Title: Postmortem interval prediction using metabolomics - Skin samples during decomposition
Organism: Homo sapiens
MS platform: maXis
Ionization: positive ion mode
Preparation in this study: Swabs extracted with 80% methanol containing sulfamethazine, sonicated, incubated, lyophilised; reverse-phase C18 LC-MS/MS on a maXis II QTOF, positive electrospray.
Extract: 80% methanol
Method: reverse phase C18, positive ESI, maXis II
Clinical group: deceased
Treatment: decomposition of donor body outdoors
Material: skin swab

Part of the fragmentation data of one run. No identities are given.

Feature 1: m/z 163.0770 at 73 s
105.0255=0.351; 163.0743=1.000

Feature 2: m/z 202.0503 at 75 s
185.0897=0.181; 185.9618=0.167; 202.0522=1.000

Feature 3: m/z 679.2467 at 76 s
337.1071=0.688; 337.2885=0.046; 338.1129=0.116;
363.9682=0.037; 365.0563=0.081; 365.1377=1.000;
366.1412=0.147

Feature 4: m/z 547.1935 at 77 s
233.0810=0.267; 234.0762=0.061; 236.0986=0.041;
262.0598=0.065; 315.1380=0.035; 336.9936=0.040;
337.1010=1.000; 337.9851=0.052; 338.0210=0.089;
338.1096=0.292; 339.1045=0.089; 381.1144=0.037;
429.1746=0.043; 467.2490=0.053; 503.2623=0.033

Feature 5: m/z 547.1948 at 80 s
233.0755=0.167; 335.2060=0.034; 336.9819=0.040;
337.1038=1.000; 338.0950=0.156; 338.1194=0.101;
339.1213=0.076; 365.0316=0.038; 407.9516=0.031;
413.1076=0.032; 513.1967=0.034; 528.9593=0.035

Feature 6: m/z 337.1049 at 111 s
330.2315=0.010; 337.1081=1.000

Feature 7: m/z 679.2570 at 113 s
316.1220=0.033; 337.0539=0.054; 337.1010=0.566;
338.0867=0.084; 338.1192=0.168; 339.0901=0.032;
365.0186=0.040; 365.1013=0.402; 365.1394=1.000;
366.1076=0.190; 366.1433=0.245; 367.1584=0.035;
368.3062=0.030; 481.0960=0.033; 505.2787=0.034

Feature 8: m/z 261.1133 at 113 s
95.0556=1.000; 221.0746=0.809; 221.1577=0.730

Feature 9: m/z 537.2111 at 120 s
162.0762=0.119; 184.8941=0.044; 225.1124=0.095;
233.0800=0.141; 303.0863=0.134; 337.1017=1.000;
338.0660=0.114; 338.1034=0.864; 339.1103=0.141;
389.0809=0.107; 398.8861=0.134; 403.2878=0.044;
436.0663=0.146; 535.1878=0.083

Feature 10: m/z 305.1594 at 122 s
137.0594=1.000; 138.0644=0.836; 181.0467=0.803;
211.0909=0.607; 227.1364=0.508; 302.9328=0.197;
303.0744=0.361

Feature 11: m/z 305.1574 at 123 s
91.0575=0.128; 137.0556=0.140; 151.0478=0.049;
181.0582=0.056; 200.0103=0.145; 237.1097=0.112;
270.1443=0.128; 305.1584=1.000

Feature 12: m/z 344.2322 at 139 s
105.0164=0.062; 105.0319=0.059; 119.0918=0.080;
163.0749=1.000; 164.0886=0.102; 169.0533=0.056;
233.0824=0.074; 249.1198=0.052; 281.1232=0.069;
307.2013=0.078; 324.1325=0.066; 327.1990=0.240;
328.1318=0.072; 328.1751=0.080; 342.1525=0.056

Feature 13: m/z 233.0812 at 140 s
217.0802=0.170; 233.0788=1.000

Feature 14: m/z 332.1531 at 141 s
113.0729=0.078; 148.9208=0.085; 149.0323=0.165;
149.0609=1.000; 150.0238=0.059; 150.0621=0.230;
151.0706=0.074; 179.0614=0.109; 181.0927=0.067;
288.1834=0.066; 314.1758=0.054; 316.1268=0.051

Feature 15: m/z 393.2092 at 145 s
145.0930=0.595; 152.0360=0.397; 175.0871=0.214;
207.9945=0.190; 209.0221=0.484; 209.0817=1.000;
237.1429=0.460; 294.1349=0.294; 376.1195=0.429;
377.1203=0.675; 391.1841=0.254

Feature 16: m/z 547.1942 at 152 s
149.0545=0.048; 229.0865=0.067; 233.0790=0.217;
263.0898=0.040; 279.1125=0.034; 281.1187=0.059;
283.1645=0.061; 307.1479=0.044; 309.1372=0.036;
313.1025=0.031; 331.0596=0.062; 336.1424=0.042;
337.0318=0.044; 337.1081=1.000; 337.1624=0.057;
338.0312=0.034; 338.1063=0.253; 340.0966=0.038;
367.0899=0.039; 369.1860=0.047; 387.1270=0.032;
416.1175=0.044; 527.3118=0.045; 532.1838=0.053

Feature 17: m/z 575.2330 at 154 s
145.0375=0.073; 147.1246=0.100; 163.0692=0.140;
181.0453=0.104; 215.0770=0.106; 231.9850=0.090;
233.0756=0.106; 235.0360=0.121; 242.1541=0.075;
243.0870=0.104; 249.1112=0.086; 261.0556=0.090;
261.1092=0.528; 263.0723=0.096; 264.0979=0.075;
265.0718=0.086; 265.1012=0.096; 265.1372=0.138;
298.1780=0.090; 305.1517=0.098; 315.1304=0.090;
316.1437=0.090; 335.0917=0.081; 337.0532=0.173;
337.0986=0.885; 338.1115=0.127; 365.1138=0.372;
365.1433=1.000; 366.1067=0.069; 366.1407=0.263;
368.1202=0.071; 415.1043=0.094; 417.0538=0.146;
437.1884=0.109; 572.1920=0.117; 573.2156=0.094

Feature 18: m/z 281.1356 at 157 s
83.0858=0.368; 95.0830=1.000; 175.0826=0.829;
205.0763=0.382; 205.1307=0.500; 227.1736=0.710;
246.9999=0.500; 251.1229=0.158; 263.0888=0.671;
263.1226=0.855; 265.1463=0.645

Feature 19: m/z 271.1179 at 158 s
112.0097=0.037; 178.0878=0.143; 201.0163=0.104;
211.1060=0.133; 211.2076=0.070; 213.0547=0.106;
235.1049=0.088; 253.1186=0.106; 271.1171=1.000

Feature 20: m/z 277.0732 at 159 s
110.1497=0.234; 127.1118=0.637; 129.0560=0.832;
168.1259=0.753; 233.0565=0.766; 233.1201=0.585;
241.1473=0.533; 249.0545=1.000; 259.1935=0.429;
261.1771=0.974; 275.2059=0.623

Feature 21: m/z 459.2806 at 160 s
89.0617=0.217; 113.0535=0.194; 133.0492=0.121;
133.0850=1.000; 177.0953=0.143; 177.1153=0.198;
209.1638=0.178; 221.1386=0.271; 222.0793=0.099;
227.0643=0.169; 233.0732=0.175; 239.1690=0.290;
246.1106=0.137; 249.2341=0.076; 251.1370=0.111;
261.1240=0.115; 265.1069=0.111; 265.1658=0.233;
267.0190=0.146; 267.1703=0.150; 279.0903=0.134;
283.1650=0.169; 315.1245=0.080; 327.2069=0.153;
345.1005=0.115; 371.2194=0.038; 419.1424=0.099;
457.2401=0.121; 459.2868=0.608

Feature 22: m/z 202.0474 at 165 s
84.8749=0.059; 143.0973=0.165; 175.2075=0.059;
183.1071=0.337; 184.0869=0.158; 202.0467=1.000

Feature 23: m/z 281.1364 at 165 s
105.0319=0.112; 121.0300=0.138; 157.1042=0.117;
171.0918=0.129; 175.1167=0.093; 194.0858=0.181;
195.1754=0.122; 200.9970=0.124; 203.0751=0.107;
203.1116=0.095; 213.1801=0.126; 221.0757=0.167;
225.1113=0.155; 245.1308=0.141; 263.1466=0.093;
263.1654=0.088; 265.2143=0.067; 265.2349=0.100;
275.9976=0.179; 279.1246=0.110; 281.1398=1.000

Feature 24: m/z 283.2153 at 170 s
75.0885=0.040; 112.0843=0.576; 113.0902=0.091;
119.0777=0.127; 123.0450=0.237; 135.0829=0.127;
139.0961=0.134; 163.1054=0.154; 163.1531=0.132;
165.0782=0.098; 169.0746=0.121; 181.0586=0.127;
181.1267=0.109; 181.1561=0.089; 183.1016=0.069;
201.0899=0.085; 211.0614=0.087; 211.1341=0.205;
223.0657=0.080; 225.0703=0.094; 226.1082=0.089;
261.0242=0.134; 265.0782=0.085; 265.1454=0.112;
265.1842=0.087; 265.2169=0.121; 265.2582=0.076;
267.1261=0.103; 267.1729=0.085; 278.0138=0.123;
283.2175=1.000

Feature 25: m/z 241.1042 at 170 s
109.1046=0.125; 116.9886=0.120; 125.1037=0.123;
133.0605=0.071; 163.1042=0.092; 165.1654=0.139;
197.1245=0.099; 219.1794=0.156; 225.0808=0.146;
241.1029=1.000

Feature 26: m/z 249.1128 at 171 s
84.0791=0.028; 91.0041=0.018; 95.0504=0.026;
99.0450=0.049; 109.0990=0.030; 129.0674=0.032;
141.0733=0.031; 159.0833=0.067; 161.0602=0.038;
161.0961=0.017; 162.0948=0.042; 163.0753=0.040;
165.9998=0.020; 171.0451=0.041; 174.0733=0.040;
175.0829=0.023; 184.0477=0.028; 187.0779=0.131;
187.1429=0.018; 193.0676=0.017; 198.0643=0.046;
199.0702=0.038; 200.0878=0.023; 201.0846=0.023;
202.1140=0.017; 203.0690=0.035; 204.0768=0.018;
213.1137=0.019; 215.0296=0.026; 219.0946=0.040;
220.0298=0.024; 221.1099=0.040; 231.0820=0.047;
232.1149=0.034; 239.2323=0.040; 249.1133=1.000

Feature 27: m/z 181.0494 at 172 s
99.0496=0.099; 109.0146=0.129; 142.0086=0.074;
142.0189=0.079; 181.0522=1.000

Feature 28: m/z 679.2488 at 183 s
117.0959=0.032; 335.1371=0.047; 337.1055=0.435;
338.1114=0.095; 339.1175=0.036; 365.1343=1.000;
366.1007=0.053; 366.1374=0.183; 367.1372=0.038;
378.1447=0.032

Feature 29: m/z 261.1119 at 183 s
97.0693=0.892; 103.0760=1.000; 109.0669=0.730;
120.0740=0.405; 121.1077=0.770; 135.1207=0.919;
139.0919=0.513; 166.8497=0.243; 209.1499=0.878;
215.1195=0.473; 221.1155=0.689; 226.1405=0.513;
243.1502=0.554; 245.1326=0.676; 245.1650=0.270;
246.1214=0.513

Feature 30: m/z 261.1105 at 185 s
97.0659=0.243; 109.0795=0.292; 141.0782=0.200;
146.1428=0.097; 161.1019=0.270; 171.0755=0.227;
197.1163=0.265; 207.0861=0.297; 207.1380=0.481;
208.1405=0.260; 225.1514=1.000; 226.1462=0.324;
227.0682=0.249; 227.1100=0.216; 227.1358=0.368;
227.9824=0.097; 228.1782=0.211; 242.1774=0.200;
243.1237=0.265; 243.1601=0.400

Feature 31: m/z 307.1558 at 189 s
137.0969=0.050; 181.0569=0.071; 197.0342=0.088;
208.0989=0.086; 231.1455=0.052; 233.1596=0.084;
236.1686=0.036; 264.0711=0.055; 289.1319=0.124;
305.1446=0.043; 305.2216=0.030; 307.1533=1.000

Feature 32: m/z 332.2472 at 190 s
99.0362=0.059; 105.0354=0.048; 106.0394=0.037;
125.1019=0.053; 133.0758=0.060; 149.0623=1.000;
150.0101=0.051; 150.0629=0.146; 151.0741=0.072;
158.1225=0.062; 174.1087=0.081; 177.0565=0.047;
178.0694=0.054; 184.1405=0.103; 191.1071=0.046;
240.1991=0.057; 247.0923=0.031; 252.2397=0.040;
254.1936=0.077; 255.2181=0.046; 257.1466=0.040;
272.2201=0.232; 273.2291=0.049; 278.1743=0.068;
296.1855=0.038; 300.1703=0.037; 303.1149=0.047;
305.1431=0.033; 312.1560=0.030; 313.2241=0.032;
314.2393=0.032; 315.0425=0.041; 316.1348=0.072;
330.2199=0.036; 332.2468=0.725

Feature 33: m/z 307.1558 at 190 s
122.1024=0.109; 124.0047=0.087; 125.0633=0.102;
159.0718=0.054; 162.0539=0.079; 178.9981=0.060;
183.1091=0.093; 197.1293=0.078; 237.1514=0.053;
241.1293=0.031; 247.1159=0.049; 261.1008=0.040;
285.0602=0.067; 288.1992=0.062; 289.1433=0.088;
291.1280=0.054; 303.0734=0.017; 305.1368=0.106;
307.1536=1.000

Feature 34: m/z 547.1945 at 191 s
87.0453=0.053; 135.0458=0.034; 164.0886=0.042;
171.0724=0.044; 207.1152=0.037; 233.0798=0.160;
234.0561=0.042; 234.0975=0.064; 250.0583=0.037;
283.1595=0.031; 284.1271=0.036; 284.1610=0.031;
293.1031=0.041; 295.1874=0.049; 307.1597=0.078;
308.1369=0.034; 308.1780=0.040; 313.1708=0.030;
332.1465=0.031; 333.1859=0.039; 335.0316=0.037;
337.0411=0.047; 337.1073=1.000; 338.0620=0.055;
338.1080=0.196; 339.1500=0.041; 367.1489=0.042;
395.0825=0.039; 440.0529=0.032; 467.1791=0.034;
533.1537=0.036; 544.3003=0.054; 545.0919=0.035

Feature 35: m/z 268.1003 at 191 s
91.0579=0.453; 93.0697=0.311; 95.0794=0.304;
96.9054=0.193; 111.0814=0.335; 121.0663=0.242;
145.1020=0.261; 163.1091=0.217; 165.1368=0.490;
173.0984=0.298; 177.1249=0.205; 183.1022=0.311;
185.1122=0.248; 187.1157=0.223; 189.1285=0.261;
191.0822=0.335; 191.1034=0.453; 197.1064=0.317;
197.1304=0.261; 209.1114=0.081; 210.1291=0.168;
221.1125=0.329; 231.0324=0.161; 249.0887=0.391;
249.1132=0.801; 249.1308=0.826; 249.1576=0.615;
249.2002=1.000; 250.1341=0.174; 251.1156=0.354;
251.1507=0.391; 252.1727=0.248

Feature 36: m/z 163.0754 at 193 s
105.0089=0.156; 105.0384=0.233; 163.0775=1.000

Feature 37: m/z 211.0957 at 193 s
95.0883=0.140; 96.0881=0.133; 105.0351=0.149;
133.1014=0.100; 137.0623=0.151; 139.0439=0.196;
149.0062=0.128; 149.0327=0.182; 149.0634=1.000;
150.0426=0.114; 193.0798=0.268

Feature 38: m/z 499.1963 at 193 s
105.0243=0.466; 119.0884=0.329; 134.0649=0.511;
161.0636=0.522; 174.0793=0.738; 179.0968=0.568;
183.0875=0.761; 193.0708=0.647; 219.0106=0.568;
232.0789=0.488; 233.0815=0.534; 235.1039=0.693;
237.1229=0.522; 245.0393=0.522; 251.9528=0.477;
261.1068=0.568; 262.1166=0.602; 264.1223=0.909;
267.0688=0.727; 268.0860=1.000; 272.0453=0.375;
289.9712=0.534; 318.1438=0.488; 325.1770=0.511;
337.0800=0.557; 337.1375=0.500; 338.1137=0.398;
364.1637=0.466; 386.2124=0.534; 391.2137=0.613;
438.2380=0.750; 445.2222=0.511; 452.2470=0.522;
458.1644=0.432; 483.1494=0.704; 497.2534=0.386

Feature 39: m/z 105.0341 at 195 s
104.9972=0.084; 105.0344=1.000; 105.0707=0.175;
105.2154=0.024; 105.2419=0.021

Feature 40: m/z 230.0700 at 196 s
105.0113=0.119; 105.0338=1.000; 106.0384=0.091;
107.0408=0.031; 113.0617=0.049; 119.0011=0.043;
149.0583=0.472; 150.0218=0.044; 150.0662=0.540;
151.0593=0.039; 160.9548=0.072; 160.9939=0.058;
161.9930=0.075; 162.9726=0.091; 163.0250=0.083;
175.1138=0.043; 179.0053=0.084; 181.0390=0.063;
196.8640=0.033; 196.9734=0.053; 197.0115=0.113;
198.0203=0.060; 204.0529=0.044; 207.0556=0.046;
211.0699=0.059; 211.0940=0.061; 211.1471=0.058;
212.1034=0.236; 213.0657=0.047; 213.1016=0.075;
215.0244=0.260; 216.0226=0.039; 225.0292=0.034;
225.0651=0.032; 230.0681=0.181
